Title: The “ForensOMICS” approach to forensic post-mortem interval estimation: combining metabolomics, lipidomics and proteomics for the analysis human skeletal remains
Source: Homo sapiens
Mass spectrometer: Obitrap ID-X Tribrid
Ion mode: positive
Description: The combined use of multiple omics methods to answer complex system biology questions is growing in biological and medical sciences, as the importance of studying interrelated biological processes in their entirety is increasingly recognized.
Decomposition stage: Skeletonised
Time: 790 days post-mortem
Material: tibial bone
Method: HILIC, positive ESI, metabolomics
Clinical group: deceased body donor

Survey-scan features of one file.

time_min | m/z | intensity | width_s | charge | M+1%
6.02 | 292.126 | 4.7e4 | 9 | - | -
6.03 | 904.690 | 3.0e5 | 3 | 1 | 49
6.03 | 857.596 | 2.5e5 | 13 | 2 | 87
6.03 | 948.716 | 2.4e5 | 3 | - | -
6.03 | 577.742 | 2.4e5 | 5 | 1 | 22
6.03 | 548.391 | 2.3e5 | 9 | - | -
6.03 | 792.560 | 2.3e5 | 7 | - | -
6.03 | 533.716 | 2.3e5 | 3 | - | -
6.03 | 799.554 | 2.2e5 | 13 | 2 | 91
6.03 | 814.573 | 2.0e5 | 14 | - | -
6.03 | 727.023 | 1.5e5 | 3 | - | -
6.03 | 880.111 | 1.5e5 | 6 | - | -
6.03 | 636.778 | 1.5e5 | 3 | - | -
6.03 | 844.082 | 1.4e5 | 6 | - | -
6.03 | 836.586 | 1.3e5 | 27 | 2 | 51
6.03 | 549.060 | 1.3e5 | 3 | - | -
6.03 | 621.768 | 1.3e5 | 9 | - | -
6.03 | 864.035 | 1.3e5 | 3 | - | -
6.03 | 861.667 | 1.3e5 | 6 | - | -
6.03 | 524.372 | 1.2e5 | 3 | - | -
6.03 | 389.257 | 1.1e5 | 4 | - | -
6.03 | 901.622 | 1.1e5 | 26 | - | -
6.03 | 964.711 | 1.1e5 | 3 | - | -
6.03 | 622.439 | 1.1e5 | 3 | - | -
6.03 | 512.414 | 1.1e5 | 3 | - | -
6.03 | 467.300 | 1.1e5 | 6 | - | -
6.03 | 469.360 | 1.1e5 | 9 | - | -
6.03 | 945.648 | 1.1e5 | 3 | 1 | 41
6.03 | 524.450 | 1.0e5 | 2 | - | -
6.03 | 924.137 | 9.6e4 | 3 | - | -
6.03 | 877.662 | 9.3e4 | 3 | - | -
6.03 | 270.144 | 9.0e4 | 8 | - | -
6.03 | 609.385 | 9.0e4 | 4 | - | -
6.03 | 887.606 | 8.0e4 | 3 | 2 | 73
6.03 | 784.487 | 7.9e4 | 3 | - | -
6.03 | 539.281 | 7.9e4 | 23 | - | -
6.03 | 332.330 | 7.8e4 | 5 | - | -
6.03 | 815.075 | 7.7e4 | 8 | - | -
6.03 | 612.758 | 7.7e4 | 5 | - | -
6.03 | 822.571 | 7.6e4 | 22 | - | -
6.03 | 379.248 | 7.6e4 | 3 | - | -
6.03 | 439.229 | 6.8e4 | 8 | - | -
6.03 | 909.620 | 6.7e4 | 3 | - | -
6.03 | 327.380 | 6.6e4 | 7 | - | -
6.03 | 156.101 | 6.4e4 | 13 | - | -
6.03 | 461.211 | 6.3e4 | 5 | - | -
6.03 | 345.230 | 5.8e4 | 35 | - | -
6.03 | 365.154 | 5.6e4 | 7 | - | -
6.03 | 672.408 | 5.6e4 | 2 | - | -
6.03 | 716.434 | 5.5e4 | 3 | - | -
6.03 | 408.367 | 5.1e4 | 72 | - | -
6.03 | 584.471 | 5.0e4 | 14 | - | -
6.03 | 665.794 | 5.0e4 | 15 | - | -
6.03 | 760.460 | 5.0e4 | 24 | - | -
6.03 | 171.112 | 4.8e4 | 4 | - | -
6.03 | 525.286 | 4.4e4 | 13 | - | -
6.03 | 842.524 | 4.3e4 | 7 | - | -
6.03 | 385.378 | 4.2e4 | 45 | - | -
6.03 | 525.041 | 4.0e4 | 8 | - | -
6.03 | 323.131 | 3.9e4 | 6 | - | -
6.06 | 294.105 | 9.3e4 | 7 | - | -
6.07 | 286.139 | 8.4e4 | 8 | - | -
6.07 | 583.409 | 7.6e4 | 2 | - | -
6.07 | 285.155 | 4.4e4 | 14 | - | -
6.07 | 519.040 | 3.9e4 | 10 | - | -
6.08 | 756.030 | 2.9e5 | 32 | - | -
6.08 | 835.583 | 2.9e5 | 6 | - | -
6.08 | 557.913 | 2.3e5 | 73 | - | -
6.08 | 821.567 | 2.1e5 | 2 | - | -
6.08 | 272.123 | 2.0e5 | 9 | 1 | 14
6.08 | 668.480 | 2.0e5 | 8 | - | -
6.08 | 772.612 | 1.9e5 | 3 | - | -
6.08 | 534.051 | 1.6e5 | 10 | - | -
6.08 | 879.609 | 1.5e5 | 4 | - | -
6.08 | 433.282 | 1.5e5 | 5 | - | -
6.08 | 393.209 | 1.3e5 | 2 | - | -
6.08 | 568.398 | 1.3e5 | 2 | - | -
6.08 | 843.580 | 1.2e5 | 6 | - | -
6.08 | 832.633 | 1.2e5 | 9 | - | -
6.08 | 744.581 | 1.2e5 | 2 | - | -
6.08 | 197.091 | 1.1e5 | 7 | - | -
6.08 | 923.635 | 1.1e5 | 2 | - | -
6.08 | 788.607 | 1.1e5 | 7 | - | -
6.08 | 817.641 | 1.1e5 | 3 | - | -
6.08 | 636.444 | 1.1e5 | 6 | - | -
6.08 | 570.456 | 1.0e5 | 3 | - | -
6.08 | 612.502 | 9.6e4 | 8 | - | -
6.08 | 349.182 | 9.5e4 | 4 | - | -
6.08 | 483.877 | 9.5e4 | 8 | - | -
6.08 | 700.555 | 9.3e4 | 4 | 1 | 41
6.08 | 646.968 | 9.1e4 | 4 | - | -
6.08 | 892.539 | 8.8e4 | 2 | - | -
6.08 | 556.440 | 8.6e4 | 4 | - | -
6.08 | 656.529 | 8.4e4 | 6 | - | -
6.08 | 680.803 | 7.6e4 | 5 | - | -
6.08 | 902.626 | 7.6e4 | 2 | - | -
6.08 | 946.150 | 7.1e4 | 5 | - | -
6.08 | 666.129 | 7.0e4 | 2 | 3 | 88
6.08 | 564.070 | 6.9e4 | 6 | - | -
6.08 | 668.981 | 6.9e4 | 5 | - | -
